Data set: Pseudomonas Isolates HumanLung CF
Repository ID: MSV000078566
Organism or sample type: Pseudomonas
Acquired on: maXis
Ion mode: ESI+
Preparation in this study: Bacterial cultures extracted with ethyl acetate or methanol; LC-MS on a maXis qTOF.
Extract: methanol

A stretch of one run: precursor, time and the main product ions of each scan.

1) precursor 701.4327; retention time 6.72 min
<peaks>
156.9917(22)
213.1422(21)
315.1074(42)
316.1058(26)
333.1103(29)
335.1299(19)
409.2891(100)
410.3017(40)
468.7231(22)
531.2847(24)
532.2739(22)
555.3531(47)
556.3455(26)
641.3527(22)
</peaks>

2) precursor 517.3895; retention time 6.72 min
<peaks>
133.0900(67)
135.0227(95)
266.9440(75)
267.1489(65)
276.1600(84)
299.1904(70)
344.6595(100)
382.9407(65)
426.1649(92)
433.9507(65)
469.9645(75)
498.7074(87)
515.2148(70)
515.2736(87)
</peaks>

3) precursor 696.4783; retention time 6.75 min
<peaks>
153.1243(25)
169.0475(23)
211.1287(42)
275.1135(29)
293.1201(27)
315.1059(93)
333.1160(33)
357.1821(26)
370.3036(28)
387.3110(100)
409.2904(67)
531.2762(33)
552.5020(35)
555.3494(37)
</peaks>

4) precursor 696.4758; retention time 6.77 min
<peaks>
153.1307(30)
171.0686(22)
171.1359(26)
211.1291(35)
239.1595(36)
275.1104(21)
293.1183(38)
315.1041(75)
369.2970(25)
387.3132(58)
409.2932(100)
503.2432(50)
551.4991(29)
555.3469(43)
</peaks>

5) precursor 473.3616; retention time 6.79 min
<peaks>
129.9935(90)
131.0847(78)
164.8853(94)
229.9907(100)
288.9146(82)
353.4283(88)
357.9122(88)
417.0713(75)
441.9369(88)
453.3826(92)
470.3012(84)
470.3849(82)
471.2294(78)
471.3028(96)
</peaks>

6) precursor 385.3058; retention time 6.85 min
<peaks>
170.9125(100)
199.1720(80)
200.7955(80)
221.1400(74)
233.9177(78)
247.0136(72)
311.2550(94)
317.0242(74)
324.3352(83)
328.2526(91)
329.2290(87)
335.1664(87)
353.2262(76)
368.2274(78)
</peaks>

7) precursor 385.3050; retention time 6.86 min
<peaks>
88.8937(65)
107.0884(61)
251.0261(67)
275.0700(65)
287.9413(62)
302.8668(61)
328.2636(100)
329.7683(73)
347.1833(62)
348.2184(65)
351.2881(80)
371.2287(56)
374.7426(61)
383.2990(65)
</peaks>

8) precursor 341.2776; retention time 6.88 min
<peaks>
103.0869(23)
105.0944(24)
144.0429(27)
146.0593(23)
155.0991(25)
159.0669(100)
160.0722(24)
162.0541(70)
172.0729(37)
173.0809(25)
174.0560(32)
175.0609(44)
189.0782(39)
339.1999(27)
</peaks>

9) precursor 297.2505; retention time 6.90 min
<peaks>
98.1024(42)
130.0638(38)
159.0665(38)
160.1315(63)
162.1325(37)
167.0769(37)
171.1702(41)
179.0365(56)
184.0791(46)
236.1444(51)
236.1658(39)
257.2444(100)
269.9791(50)
277.9750(41)
</peaks>

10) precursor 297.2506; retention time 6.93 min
<peaks>
99.9257(75)
125.1330(95)
135.9699(70)
159.0765(95)
160.9338(84)
161.1433(96)
169.2207(100)
185.0845(75)
212.9766(100)
231.1809(75)
278.1009(88)
278.7416(86)
281.8958(71)
281.9831(89)
</peaks>

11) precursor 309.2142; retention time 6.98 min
<peaks>
77.8752(64)
97.0471(66)
118.1384(71)
131.0460(70)
143.0288(67)
147.0712(79)
161.1057(63)
164.2014(60)
188.0732(69)
230.9363(100)
267.3053(69)
272.8836(66)
293.0861(74)
307.2315(67)
</peaks>

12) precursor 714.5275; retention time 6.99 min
<peaks>
111.1118(9)
132.9823(11)
136.1186(9)
149.1317(10)
151.1454(10)
265.2516(21)
282.2737(15)
339.2918(10)
406.9231(9)
473.0108(9)
551.5095(15)
575.5059(14)
577.5156(100)
578.5217(33)
</peaks>

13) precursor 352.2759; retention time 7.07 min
<peaks>
160.1331(98)
182.0923(39)
184.0683(46)
198.0907(100)
198.1317(61)
199.0985(45)
216.9223(51)
222.8535(40)
268.0961(41)
269.9007(52)
282.1503(43)
310.1784(40)
326.2586(46)
350.2628(56)
</peaks>

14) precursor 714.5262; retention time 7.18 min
<peaks>
123.1137(8)
127.1531(8)
164.0024(8)
238.2188(9)
265.2509(12)
288.9212(10)
315.0010(9)
341.1740(8)
377.3198(9)
386.2064(9)
576.5023(12)
577.5159(100)
578.5181(16)
711.4304(16)
</peaks>

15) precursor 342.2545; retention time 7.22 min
<peaks>
57.0388(27)
132.0475(29)
158.0566(27)
170.1017(33)
175.0626(73)
188.0695(100)
212.1237(35)
214.9147(30)
273.1657(36)
300.7856(32)
339.3739(34)
340.1776(35)
340.2260(80)
340.2610(28)
</peaks>

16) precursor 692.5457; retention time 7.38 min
<peaks>
121.1064(8)
318.2832(9)
412.0199(8)
420.8833(8)
422.9553(10)
424.8806(8)
534.9188(9)
549.4875(31)
550.4897(11)
551.5022(100)
552.5082(39)
553.5167(11)
560.9654(10)
639.8475(10)
</peaks>

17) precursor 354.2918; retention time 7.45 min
<peaks>
74.8759(45)
137.9445(35)
158.0644(34)
167.0846(37)
172.0784(100)
223.1596(40)
226.2105(40)
261.7136(33)
263.2383(33)
263.3093(43)
281.2554(44)
288.9297(37)
324.3604(34)
335.1775(37)
</peaks>

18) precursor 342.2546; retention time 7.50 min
<peaks>
129.0583(22)
146.0621(22)
159.0636(24)
160.0744(20)
175.0615(83)
186.0550(34)
188.0670(48)
211.0619(25)
214.9238(24)
277.9452(21)
310.1574(24)
324.3531(21)
340.1816(25)
340.2247(100)
</peaks>

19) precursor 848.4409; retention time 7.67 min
<peaks>
226.9491(72)
268.9408(58)
368.2355(56)
445.2435(65)
665.8958(59)
681.0032(58)
690.8622(69)
714.8350(59)
774.1876(58)
780.0279(58)
792.0992(61)
793.9538(77)
818.1581(62)
846.3937(100)
</peaks>

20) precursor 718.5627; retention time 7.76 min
<peaks>
113.0920(3)
164.0096(3)
239.2348(6)
265.2549(7)
575.5023(13)
576.5070(11)
577.5189(100)
578.5218(33)
579.5259(14)
715.5058(3)
716.5218(3)
</peaks>

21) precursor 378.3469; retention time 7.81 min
<peaks>
105.0680(82)
136.9416(87)
174.9444(100)
177.1726(78)
227.1302(76)
252.9370(82)
264.1365(91)
264.1850(78)
294.1019(73)
294.9350(76)
309.9053(87)
320.1884(76)
350.1742(91)
375.0241(82)
</peaks>

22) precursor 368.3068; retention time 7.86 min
<peaks>
121.1086(77)
144.0490(59)
146.0955(73)
159.0665(100)
173.0839(86)
188.0715(63)
188.1288(87)
191.1399(76)
214.1226(60)
257.0737(66)
257.1758(71)
307.9330(61)
349.0024(64)
365.9937(63)
</peaks>

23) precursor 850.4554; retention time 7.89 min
<peaks>
175.0021(19)
198.9726(19)
200.0039(29)
200.9589(20)
226.9438(22)
267.0480(20)
313.9777(21)
512.1393(21)
628.3388(30)
737.5396(22)
841.6100(24)
846.3942(30)
847.3856(37)
848.4148(100)
</peaks>

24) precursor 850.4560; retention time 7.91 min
<peaks>
175.0362(17)
226.9515(14)
268.9369(14)
337.9803(15)
471.9717(14)
510.7800(14)
637.7344(14)
714.7056(14)
742.5347(14)
781.2156(16)
788.6852(17)
847.4172(19)
848.4223(100)
848.5443(14)
</peaks>

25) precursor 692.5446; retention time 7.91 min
<peaks>
109.0989(7)
110.1050(8)
124.0115(8)
282.2737(7)
292.9117(8)
362.8633(7)
368.2384(8)
383.8908(7)
549.4861(36)
550.4879(18)
551.5037(100)
552.5049(29)
553.5094(13)
583.2061(7)
</peaks>

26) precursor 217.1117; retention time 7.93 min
<peaks>
96.9627(66)
123.8410(50)
130.0705(50)
131.0003(50)
155.1065(61)
160.9691(63)
170.1097(50)
174.9823(45)
175.0574(87)
215.0520(47)
215.0863(100)
</peaks>

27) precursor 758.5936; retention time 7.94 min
<peaks>
93.8707(8)
167.9884(9)
184.0714(100)
185.0723(7)
288.9347(8)
301.2104(7)
339.3023(9)
538.4028(8)
577.4885(7)
642.8046(7)
668.3152(8)
672.7821(7)
719.4613(12)
756.4359(9)
</peaks>

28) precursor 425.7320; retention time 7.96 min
<peaks>
243.0768(36)
250.1599(38)
267.1651(37)
270.9868(41)
272.0458(44)
288.9201(100)
288.9449(37)
298.0764(39)
304.1354(42)
359.1263(45)
376.1651(38)
383.1575(40)
406.3356(41)
423.7450(43)
</peaks>

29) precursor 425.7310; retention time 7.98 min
<peaks>
172.0784(78)
187.0550(52)
209.0203(53)
239.1472(53)
275.8329(66)
288.8462(65)
288.9189(100)
314.1463(53)
338.1344(89)
339.0900(52)
375.1396(55)
377.1616(69)
403.1308(99)
411.7169(75)
</peaks>

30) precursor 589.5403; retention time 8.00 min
<peaks>
226.9622(68)
247.2045(100)
251.2374(80)
287.2936(68)
298.3308(76)
399.7305(78)
449.8647(92)
478.1825(63)
519.7683(63)
525.3261(95)
547.0150(59)
548.2534(66)
586.3585(66)
</peaks>

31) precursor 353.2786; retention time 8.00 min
<peaks>
139.1508(18)
143.8533(18)
174.8893(18)
181.0577(19)
218.1754(30)
246.9670(26)
260.9259(18)
266.9900(20)
270.2574(18)
310.1823(20)
317.8435(21)
338.3404(100)
350.2713(20)
351.2665(19)
</peaks>

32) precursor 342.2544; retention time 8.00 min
<peaks>
144.0706(54)
175.0622(100)
176.0770(52)
184.1090(49)
186.0552(60)
201.0851(50)
271.0331(62)
292.0380(51)
296.1187(48)
299.1927(50)
324.3550(53)
325.1746(49)
340.2243(56)
340.3759(53)
</peaks>

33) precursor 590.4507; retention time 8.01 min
<peaks>
232.0564(69)
271.8100(81)
298.3208(87)
309.2019(77)
311.2133(77)
363.8010(73)
390.1820(75)
411.0071(88)
426.3094(77)
520.1818(73)
528.0984(85)
531.2121(81)
546.1550(100)
555.3675(100)
</peaks>

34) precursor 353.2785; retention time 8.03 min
<peaks>
131.9038(77)
158.9261(95)
159.0668(74)
185.0808(88)
188.1316(88)
195.0910(69)
218.1686(82)
265.0396(69)
301.7501(87)
308.1321(72)
321.3076(69)
338.3383(100)
351.2244(75)
351.2848(100)
</peaks>

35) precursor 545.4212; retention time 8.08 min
<peaks>
116.0692(100)
135.0366(85)
167.0846(90)
240.1204(67)
261.1763(73)
268.2004(78)
311.1954(63)
312.0524(68)
436.6990(73)
456.8120(73)
458.9919(75)
481.2678(67)
525.3625(72)
543.2962(70)
</peaks>

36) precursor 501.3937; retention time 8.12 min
<peaks>
133.0808(67)
134.8910(76)
145.1255(55)
220.9330(94)
226.9537(69)
228.1057(58)
271.1999(58)
333.3150(66)
378.2326(64)
399.2293(55)
402.8632(61)
435.1714(100)
449.2529(61)
472.2621(57)
</peaks>

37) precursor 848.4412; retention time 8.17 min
<peaks>
192.9596(22)
226.9476(36)
235.0116(21)
440.8877(22)
470.9099(21)
544.8998(21)
708.4442(21)
790.4869(19)
801.8439(21)
817.4919(21)
832.2460(20)
838.6813(20)
845.5925(22)
846.4134(100)
</peaks>

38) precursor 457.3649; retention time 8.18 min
<peaks>
173.0810(72)
261.1346(72)
263.9942(72)
275.0966(63)
317.0172(100)
317.7261(65)
327.2082(67)
375.2977(63)
386.2067(67)
411.8947(65)
426.2063(89)
435.3406(79)
455.2478(74)
455.5458(89)
</peaks>

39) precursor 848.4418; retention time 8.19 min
<peaks>
133.0879(16)
418.9592(15)
593.2302(20)
637.2187(15)
639.4858(15)
661.4828(17)
690.5748(17)
719.2733(15)
744.9188(17)
770.6157(15)
793.7354(15)
823.0371(16)
835.5907(22)
846.4183(100)
</peaks>

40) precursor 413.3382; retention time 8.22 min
<peaks>
134.9951(75)
219.0151(92)
230.1568(92)
251.2218(96)
261.1218(85)
303.8890(77)
321.2505(85)
334.3185(83)
345.2548(100)
353.2644(92)
398.2408(75)
411.3438(75)
411.6969(100)
411.7458(94)
</peaks>

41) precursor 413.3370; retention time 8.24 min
<peaks>
182.8771(100)
279.1937(98)
359.7211(84)
387.2356(71)
410.7566(94)
</peaks>

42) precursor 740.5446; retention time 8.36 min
<peaks>
101.1368(22)
120.9676(47)
164.0066(100)
226.9528(54)
309.1247(27)
577.5151(88)
578.5213(54)
599.4948(26)
603.5324(62)
626.7645(26)
645.9062(29)
679.6796(22)
737.5009(31)
738.5031(41)
</peaks>

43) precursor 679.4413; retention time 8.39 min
<peaks>
141.0368(98)
174.8917(75)
217.1696(75)
321.6640(100)
327.2619(70)
410.8008(68)
410.9662(72)
435.2240(91)
547.8340(75)
563.8810(68)
662.5926(75)
671.2503(82)
677.4257(96)
677.4754(95)
</peaks>

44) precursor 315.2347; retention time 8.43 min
<peaks>
83.0212(30)
123.9651(34)
146.0629(36)
170.0994(38)
172.9841(33)
175.0610(100)
185.0901(33)
188.0724(31)
189.0711(32)
214.0845(44)
214.1195(44)
286.1313(31)
295.3006(32)
313.3629(34)
</peaks>

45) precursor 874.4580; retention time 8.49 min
<peaks>
208.8881(52)
226.9503(51)
305.1531(73)
402.8993(56)
580.0834(64)
699.0756(68)
751.0616(52)
763.5071(54)
801.3201(56)
803.4617(51)
806.6740(54)
826.8080(62)
872.4005(100)
872.4415(73)
</peaks>

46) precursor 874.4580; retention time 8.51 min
<peaks>
226.9471(81)
262.9318(77)
470.8582(81)
555.3718(83)
594.1314(98)
661.7946(79)
703.8499(100)
709.4615(85)
734.4531(79)
742.8128(81)
770.1844(85)
807.5049(83)
809.7681(81)
872.4191(100)
</peaks>

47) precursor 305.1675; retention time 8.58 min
<peaks>
175.0602(51)
194.8685(53)
225.1226(63)
258.8344(66)
261.1570(50)
263.9237(70)
265.1463(47)
265.8628(54)
273.2615(70)
274.1338(71)
302.1506(70)
303.1023(53)
303.1390(62)
303.2199(100)
</peaks>

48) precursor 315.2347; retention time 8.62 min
<peaks>
49.9177(24)
146.0599(22)
158.9263(23)
168.1049(23)
175.0671(42)
186.0588(37)
255.1572(25)
257.1858(32)
289.8696(26)
296.3311(43)
300.1313(24)
313.0379(28)
313.2084(100)
313.3628(38)
</peaks>

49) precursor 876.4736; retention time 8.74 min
<peaks>
200.9534(12)
270.9793(16)
330.0431(14)
418.9302(12)
611.1278(11)
612.0578(13)
696.7364(13)
717.2302(12)
721.7719(11)
771.2225(13)
844.0887(16)
856.2190(15)
872.4099(16)
874.4432(100)
</peaks>

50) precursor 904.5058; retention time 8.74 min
<peaks>
121.9816(35)
231.1750(33)
297.9288(41)
400.9327(36)
474.2315(37)
486.8666(32)
503.1518(32)
538.1354(35)
610.2772(32)
739.5083(33)
807.4367(33)
812.4252(32)
901.4437(64)
902.4598(100)
</peaks>

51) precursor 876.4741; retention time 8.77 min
<peaks>
132.9914(17)
158.9688(14)
286.9513(18)
737.8702(16)
785.8566(18)
800.0761(17)
805.5134(17)
847.5090(15)
864.2433(17)
868.1725(19)
873.4023(25)
873.5390(17)
874.4419(100)
874.5441(17)
</peaks>

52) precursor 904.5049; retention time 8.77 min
<peaks>
158.9587(25)
162.0794(27)
201.0100(34)
226.9517(27)
283.9950(26)
385.0543(25)
473.1709(25)
505.8916(27)
609.2661(25)
900.4284(30)
901.4354(53)
901.5392(28)
901.7364(27)
902.4608(100)
</peaks>

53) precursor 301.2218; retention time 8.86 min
<peaks>
123.1159(10)
144.0179(12)
172.0955(10)
175.0633(12)
186.0523(11)
202.0889(11)
224.2070(11)
257.2448(26)
258.2503(100)
259.1450(10)
259.2550(17)
259.9752(13)
275.2507(10)
299.2112(12)
</peaks>

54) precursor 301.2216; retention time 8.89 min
<peaks>
123.1139(23)
145.1209(26)
152.1549(23)
173.1492(23)
183.8634(24)
185.1147(22)
216.0982(28)
240.2364(38)
250.9729(24)
257.2475(49)
258.2523(100)
275.2586(24)
276.2643(38)
299.1174(35)
</peaks>

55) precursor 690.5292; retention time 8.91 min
<peaks>
121.0978(3)
239.2414(4)
282.2779(4)
313.2756(5)
418.2713(4)
523.4724(4)
547.4666(4)
549.4869(100)
550.4910(26)
551.5027(78)
552.5099(21)
553.5087(3)
687.3759(3)
687.4645(3)
</peaks>

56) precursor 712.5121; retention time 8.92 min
<peaks>
121.1065(11)
127.1466(12)
149.1309(19)
164.0069(21)
237.2222(15)
265.2491(14)
413.2044(13)
551.5026(15)
571.4710(13)
572.4754(13)
575.5029(100)
576.5001(23)
576.6149(17)
577.5143(12)
</peaks>

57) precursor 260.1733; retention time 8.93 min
<peaks>
139.9733(6)
146.0699(6)
147.0692(6)
174.1532(6)
175.0626(100)
176.0656(13)
177.0666(7)
186.0549(8)
188.0713(14)
229.1346(6)
258.0987(6)
258.1464(18)
258.2488(10)
258.3065(6)
</peaks>

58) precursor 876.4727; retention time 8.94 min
<peaks>
215.1368(17)
226.9527(15)
406.9550(15)
533.2451(20)
582.1026(14)
621.7833(14)
635.3010(14)
656.1660(14)
754.8340(14)
757.2576(14)
762.5043(14)
830.0090(16)
870.4953(15)
874.4365(100)
</peaks>

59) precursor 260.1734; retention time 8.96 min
<peaks>
51.9337(13)
77.1028(12)
110.0697(11)
110.8581(11)
146.0633(17)
147.0690(13)
172.9239(11)
175.0629(100)
176.0644(25)
186.0544(20)
188.0704(17)
254.0298(11)
258.1005(15)
258.1519(43)
</peaks>

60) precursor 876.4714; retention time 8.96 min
<peaks>
134.0996(16)
153.9541(16)
162.0464(15)
226.9537(24)
304.8855(15)
437.1876(17)
450.2066(14)
455.2740(14)
608.8674(14)
744.8907(18)
807.3915(15)
873.3929(20)
873.4515(27)
874.4348(100)
</peaks>

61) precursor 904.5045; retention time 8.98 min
<peaks>
162.0844(5)
226.9519(7)
362.9283(5)
412.8602(5)
413.9241(5)
448.0771(5)
566.8853(5)
702.8682(5)
762.5370(5)
763.4897(6)
893.1230(5)
900.4778(5)
901.4601(12)
902.4592(100)
</peaks>

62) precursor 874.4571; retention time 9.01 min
<peaks>
106.1332(46)
189.8245(50)
197.9749(40)
226.9536(44)
270.9772(39)
288.9349(39)
456.2340(40)
539.1560(39)
735.4728(83)
736.4937(50)
737.4916(59)
766.5222(40)
871.4578(65)
872.4259(100)
</peaks>

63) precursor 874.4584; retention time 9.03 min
<peaks>
227.9556(51)
311.2623(52)
465.2108(65)
554.8234(54)
602.8831(52)
607.1506(61)
608.2590(49)
618.4490(52)
624.4853(51)
796.0964(60)
870.3311(49)
872.0223(53)
872.4301(100)
872.9274(63)
</peaks>

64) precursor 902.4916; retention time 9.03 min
<peaks>
137.1279(30)
185.8841(30)
226.9489(30)
315.2202(30)
468.1938(44)
469.1802(29)
476.2225(41)
492.8910(30)
520.2177(32)
696.8417(30)
762.4844(33)
764.5049(34)
900.4625(100)
900.5656(30)
</peaks>

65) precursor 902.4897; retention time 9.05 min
<peaks>
130.0004(18)
177.1011(16)
221.1373(16)
317.3646(16)
381.1444(16)
690.9247(16)
717.7742(16)
758.5558(16)
763.5123(29)
826.5106(17)
898.4501(22)
899.4351(28)
899.5031(21)
900.4654(100)
</peaks>

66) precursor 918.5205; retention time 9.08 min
<peaks>
164.0077(63)
226.9489(86)
270.9740(100)
312.0139(58)
374.8855(56)
497.8640(56)
525.1805(54)
577.5227(56)
736.0446(60)
804.4717(66)
825.4756(56)
904.4388(55)
915.4487(84)
916.4838(71)
</peaks>

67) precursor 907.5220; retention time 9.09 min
<peaks>
226.9519(34)
328.2328(16)
379.8947(14)
429.7875(15)
583.1353(18)
603.6846(15)
841.6573(18)
851.3070(15)
902.4923(20)
903.4653(84)
903.5681(22)
904.4700(100)
905.4785(59)
905.6160(15)
</peaks>

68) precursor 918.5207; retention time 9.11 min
<peaks>
184.8844(77)
226.9531(82)
250.1411(69)
305.9320(79)
371.9401(69)
424.8968(74)
480.2338(95)
565.9553(72)
597.4941(67)
648.9028(90)
748.2936(70)
798.6915(72)
841.4719(80)
916.4761(100)
</peaks>

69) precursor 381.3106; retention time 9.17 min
<peaks>
149.1316(38)
153.0175(37)
174.9918(36)
175.9960(45)
189.0036(38)
199.0289(42)
231.0692(35)
253.0921(35)
268.0441(38)
298.6918(41)
339.1816(100)
341.1750(49)
341.2387(36)
379.2783(43)
</peaks>

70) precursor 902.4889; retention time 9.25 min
<peaks>
184.0738(22)
198.9756(26)
226.9558(22)
233.1760(26)
300.9760(23)
325.0739(22)
327.2308(26)
634.8833(24)
721.5584(25)
762.5103(25)
898.4827(23)
898.6164(30)
899.4573(26)
900.4469(100)
</peaks>

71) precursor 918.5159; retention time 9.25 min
<peaks>
158.9662(31)
159.0465(27)
226.9511(34)
265.9667(27)
314.9448(32)
365.9709(29)
420.8781(30)
439.8732(32)
458.1528(30)
511.4153(33)
544.7003(30)
670.6325(34)
817.4408(29)
916.4726(100)
</peaks>

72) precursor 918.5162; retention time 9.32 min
<peaks>
226.9504(100)
270.9741(49)
356.9006(35)
371.9558(38)
565.9617(37)
678.0313(43)
691.3747(42)
712.8203(38)
789.9968(54)
790.9852(38)
811.7795(43)
845.8070(36)
896.9274(37)
916.4756(77)
</peaks>

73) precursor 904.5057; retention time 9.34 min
<peaks>
174.9419(15)
226.9532(16)
227.9497(15)
481.3339(16)
552.2352(18)
635.8884(22)
648.2805(18)
669.9273(15)
762.5091(16)
820.3850(22)
838.2960(16)
859.7109(15)
900.4423(39)
902.4659(100)
</peaks>

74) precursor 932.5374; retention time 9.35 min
<peaks>
146.9820(29)
226.9505(43)
263.0352(32)
283.1877(31)
288.9183(34)
310.3613(42)
331.2373(32)
576.5529(30)
702.3416(30)
758.0688(37)
928.3260(30)
928.4691(56)
929.4846(78)
930.4947(100)
</peaks>

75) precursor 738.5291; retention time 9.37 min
<peaks>
120.9650(63)
164.0072(100)
184.0740(22)
265.2491(29)
270.9722(24)
381.2983(20)
469.9307(25)
575.5103(35)
576.5038(27)
577.5184(79)
597.4893(27)
600.5029(25)
735.5584(22)
736.4919(20)
</peaks>

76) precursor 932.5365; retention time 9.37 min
<peaks>
191.1730(27)
226.9565(30)
270.9690(23)
413.2003(26)
448.0776(23)
537.0933(23)
708.2542(23)
760.4849(30)
777.4352(24)
809.2250(24)
928.4933(36)
928.9321(23)
929.4676(35)
930.4930(100)
</peaks>

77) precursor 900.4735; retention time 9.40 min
<peaks>
174.9365(26)
265.2468(26)
299.1975(28)
411.7655(27)
446.0748(26)
458.8557(27)
579.1877(27)
741.6255(28)
760.4844(43)
762.4879(100)
763.5132(38)
830.4849(30)
896.4611(43)
898.5425(27)
</peaks>

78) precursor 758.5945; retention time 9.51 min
<peaks>
167.9809(14)
184.0733(100)
185.0754(10)
185.9899(14)
218.9208(8)
383.2681(8)
397.3157(8)
426.9460(9)
563.5225(7)
687.4355(8)
691.3116(9)
718.4383(10)
755.4537(8)
756.4968(10)
</peaks>

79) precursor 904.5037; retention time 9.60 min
<peaks>
158.9713(8)
226.9509(11)
226.9834(9)
259.9433(7)
270.9755(8)
288.9343(6)
330.0253(6)
369.2021(8)
693.1075(7)
760.4750(9)
762.5054(7)
809.0156(7)
901.4528(20)
902.4623(100)
</peaks>

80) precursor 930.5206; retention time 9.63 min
<peaks>
197.9806(16)
226.9484(23)
403.0112(15)
438.0475(15)
455.1978(16)
693.0811(15)
731.8511(15)
761.4960(20)
828.4624(15)
859.5534(15)
882.1061(14)
926.1989(17)
927.4659(23)
928.4897(100)
</peaks>

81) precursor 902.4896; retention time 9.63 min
<peaks>
123.1182(49)
135.0113(60)
174.9418(49)
226.9501(75)
270.9773(49)
336.2020(44)
362.9289(44)
558.9317(51)
575.5163(46)
762.5148(54)
763.5167(43)
885.0199(44)
899.3779(48)
900.4642(100)
</peaks>

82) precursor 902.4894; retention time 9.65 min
<peaks>
135.1130(25)
242.9344(23)
244.9733(21)
265.9570(23)
322.9037(21)
437.2025(21)
633.5172(22)
701.3397(27)
725.7815(21)
860.6498(22)
884.8837(22)
898.4664(36)
900.4619(100)
900.5776(22)
</peaks>

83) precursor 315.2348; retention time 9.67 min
<peaks>
94.8992(34)
175.0616(100)
178.0027(46)
186.0522(36)
187.0962(45)
187.9080(35)
189.0738(36)
201.0779(40)
202.0807(35)
258.9084(53)
264.8326(44)
272.1153(36)
313.2069(94)
313.2746(57)
</peaks>

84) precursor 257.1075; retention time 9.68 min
<peaks>
147.0737(38)
172.0697(29)
175.0614(100)
176.0702(30)
189.1073(24)
202.0835(24)
212.1243(22)
215.8848(35)
218.9859(27)
239.1493(20)
241.8814(27)
255.1445(22)
255.2294(21)
</peaks>

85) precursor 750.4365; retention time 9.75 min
<peaks>
179.1459(11)
200.9508(15)
226.9505(16)
474.9442(17)
575.5073(16)
576.5069(21)
577.5107(14)
578.5261(12)
709.3774(100)
710.3854(40)
710.4692(12)
711.3760(47)
712.3777(21)
747.5084(14)
</peaks>

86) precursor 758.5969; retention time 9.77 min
<peaks>
146.9819(8)
167.9773(9)
184.0724(100)
226.9564(10)
295.0753(9)
327.2263(10)
441.2385(8)
478.2288(9)
480.2518(11)
589.5189(13)
717.4530(12)
754.5327(12)
755.4609(11)
755.5410(12)
</peaks>

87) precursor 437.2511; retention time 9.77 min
<peaks>
163.1298(70)
193.9865(58)
249.1166(77)
297.7986(70)
301.0935(59)
319.0150(49)
394.2720(96)
400.2521(52)
434.1917(70)
434.8097(66)
435.2143(100)
435.2496(53)
435.4530(66)
435.7312(70)
</peaks>

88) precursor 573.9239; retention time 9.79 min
<peaks>
210.1121(43)
221.1314(41)
226.9565(100)
232.1261(45)
235.9979(37)
260.1647(41)
381.2184(35)
405.1391(33)
447.3872(33)
457.3144(40)
541.3577(35)
570.3152(54)
571.3140(59)
571.9232(39)
</peaks>

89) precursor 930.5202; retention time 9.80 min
<peaks>
132.8400(27)
209.0463(22)
226.9518(42)
317.8964(24)
415.9547(22)
448.0773(23)
494.1595(27)
703.3537(27)
838.3126(25)
873.1742(25)
926.4918(45)
927.4650(24)
927.5177(24)
928.4854(100)
</peaks>

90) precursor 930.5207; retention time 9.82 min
<peaks>
147.9991(14)
240.0989(14)
306.8968(13)
326.8235(14)
348.7682(13)
381.2996(14)
695.4975(13)
730.7261(14)
789.3738(12)
792.4579(16)
926.4706(13)
927.4838(27)
928.4687(100)
928.5721(18)
</peaks>

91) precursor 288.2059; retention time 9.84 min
<peaks>
94.9844(4)
144.1756(5)
146.0571(7)
147.0654(7)
160.1323(7)
170.9751(5)
175.0616(28)
176.0661(5)
188.0709(7)
189.0750(9)
200.0678(5)
202.0856(6)
273.2178(11)
286.1797(100)
</peaks>
